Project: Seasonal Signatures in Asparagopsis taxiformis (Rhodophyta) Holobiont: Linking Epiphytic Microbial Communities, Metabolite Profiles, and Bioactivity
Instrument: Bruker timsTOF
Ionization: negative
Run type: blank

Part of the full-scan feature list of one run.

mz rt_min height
411.263 8.58 1.3e3
261.061 8.61 1.3e3
119.947 8.65 1.6e3
949.612 8.65 1.3e3
489.200 8.74 1.4e3
365.219 8.79 1.4e3
351.204 8.79 1.3e3
370.284 8.87 1.5e3
495.367 8.87 1.4e3
815.591 8.89 1.6e3
466.227 8.89 1.5e3
387.248 8.99 1.4e3
411.260 9.02 1.5e3
425.186 9.02 1.5e3
411.292 9.02 1.0e3
236.106 9.05 1.4e3
411.170 9.15 1.4e3
397.276 9.18 1.4e3
680.320 9.18 1.4e3
405.038 9.18 1.2e3
594.511 9.32 1.2e3
294.181 9.43 1.2e3
719.613 9.57 1.1e3
814.607 9.65 1.4e3
623.216 9.72 1.5e3
828.621 9.74 1.4e3
457.260 9.74 1.1e3
540.272 9.80 1.6e3
649.522 9.82 1.2e3
662.538 9.84 1.5e3
471.273 9.87 1.5e3
421.282 9.94 1.5e3
553.312 9.94 1.1e3
649.307 9.96 1.1e3
496.283 10.04 1.4e3
405.037 10.04 1.3e3
677.284 10.07 1.5e3
343.269 10.07 1.2e3
366.269 10.07 1.1e3
827.589 10.10 1.4e3
383.317 10.12 1.4e3
236.106 10.18 1.6e3
130.944 10.29 1.5e3
116.973 10.29 1.3e3
778.486 10.35 1.3e3
102.957 10.41 1.4e3
790.534 10.48 1.5e3
691.288 10.51 1.2e3
578.516 10.60 1.6e3
598.543 10.63 1.4e3
634.513 10.63 1.3e3
420.154 10.63 1.2e3
838.508 10.66 1.2e3
468.236 10.70 1.5e3
294.180 10.70 1.5e3
755.428 10.70 1.5e3
667.315 10.70 1.3e3
640.526 10.70 1.3e3
487.367 10.70 1.2e3
719.739 10.70 1.1e3
721.501 10.73 1.6e3
596.379 10.73 1.5e3
523.340 10.73 1.5e3
932.414 10.73 1.5e3
221.155 10.76 1.6e3
755.565 10.76 1.6e3
741.611 10.76 1.6e3
671.297 10.76 1.5e3
665.318 10.76 1.5e3
792.548 10.76 1.5e3
713.428 10.76 1.4e3
724.647 10.76 1.2e3
691.286 10.79 1.5e3
531.374 10.79 1.4e3
425.186 10.79 1.3e3
747.351 10.79 1.3e3
279.234 10.79 1.2e3
793.543 10.82 1.4e3
625.400 10.82 1.3e3
605.448 10.82 1.3e3
680.477 10.85 1.4e3
761.620 10.87 1.5e3
477.389 10.87 1.5e3
814.535 10.87 1.3e3
433.264 10.92 1.6e3
700.607 10.92 1.4e3
616.362 10.92 1.3e3
237.099 10.95 1.5e3
102.957 10.95 1.4e3
654.606 10.97 1.5e3
635.493 10.97 1.2e3
411.170 10.99 1.6e3
423.421 10.99 1.6e3
174.841 10.99 1.5e3
562.445 10.99 1.5e3
277.183 10.99 1.4e3
115.040 10.99 1.3e3
728.542 10.99 1.2e3
170.845 11.02 1.6e3
325.185 11.02 1.6e3
435.298 11.02 1.2e3
779.574 11.05 1.4e3
365.219 11.05 1.4e3
591.432 11.05 1.4e3
685.507 11.05 1.3e3
311.170 11.05 1.1e3
265.149 11.07 1.3e3
834.680 11.07 1.1e3
292.893 11.09 1.6e3
502.420 11.09 1.2e3
634.507 11.11 1.5e3
627.523 11.11 1.3e3
625.401 11.11 1.1e3
612.386 11.13 1.6e3
556.270 11.17 1.4e3
469.407 11.19 1.6e3
610.543 11.19 1.3e3
102.957 11.21 1.6e3
638.308 11.27 1.5e3
130.944 11.35 1.6e3
644.535 11.39 1.4e3
391.022 11.46 1.5e3
150.887 11.56 1.4e3
118.919 11.60 1.5e3
471.225 11.65 1.6e3
290.904 11.69 1.5e3
320.882 11.69 1.5e3
382.841 11.69 1.3e3
200.891 11.69 1.2e3
261.060 11.71 1.6e3
198.894 11.74 1.4e3
130.952 11.77 1.5e3
344.850 11.79 1.4e3
304.859 11.81 1.6e3
302.865 11.84 1.3e3
408.830 11.86 1.3e3
460.825 11.92 1.1e3
450.833 11.97 1.5e3
240.872 11.99 1.2e3
101.981 12.01 1.4e3
668.770 12.07 1.5e3
702.751 12.07 1.3e3
648.770 12.09 1.5e3
785.737 12.11 1.5e3
613.301 12.11 1.4e3
437.860 12.11 1.1e3
295.908 12.13 1.5e3
573.810 12.13 1.4e3
946.665 12.13 1.3e3
715.757 12.15 1.5e3
735.756 12.15 1.4e3
687.761 12.15 1.2e3
760.752 12.15 1.2e3
832.715 12.17 1.5e3
682.773 12.17 1.4e3
340.900 12.17 1.4e3
176.896 12.19 1.6e3
690.762 12.19 1.5e3
378.886 12.19 1.3e3
852.716 12.19 1.3e3
864.718 12.19 1.3e3
523.824 12.19 1.3e3
844.727 12.19 1.1e3
397.862 12.19 1.0e3
609.791 12.20 1.6e3
372.868 12.22 1.5e3
584.796 12.22 1.3e3
184.968 12.24 1.5e3
303.910 12.25 1.6e3
608.794 12.25 1.6e3
629.790 12.25 1.6e3
740.743 12.25 1.4e3
654.788 12.27 1.4e3
402.871 12.29 1.5e3
244.875 12.32 1.5e3
638.773 12.32 1.5e3
718.316 12.32 1.2e3
402.867 12.36 1.5e3
478.832 12.36 1.5e3
118.927 12.37 1.2e3
450.841 12.39 1.6e3
397.861 12.41 1.5e3
376.868 12.43 1.6e3
429.849 12.43 1.4e3
344.879 12.48 1.4e3
446.841 12.48 1.3e3
476.837 12.49 1.6e3
372.867 12.53 1.5e3
311.894 12.53 1.4e3
304.901 12.60 1.3e3
291.897 12.61 1.5e3
393.857 12.65 1.5e3
500.817 12.68 1.3e3
172.958 12.86 1.4e3
291.896 12.87 1.3e3
176.937 12.91 1.4e3
176.936 13.04 1.4e3
388.840 13.23 1.1e3
156.943 13.47 1.6e3
361.870 13.52 1.6e3
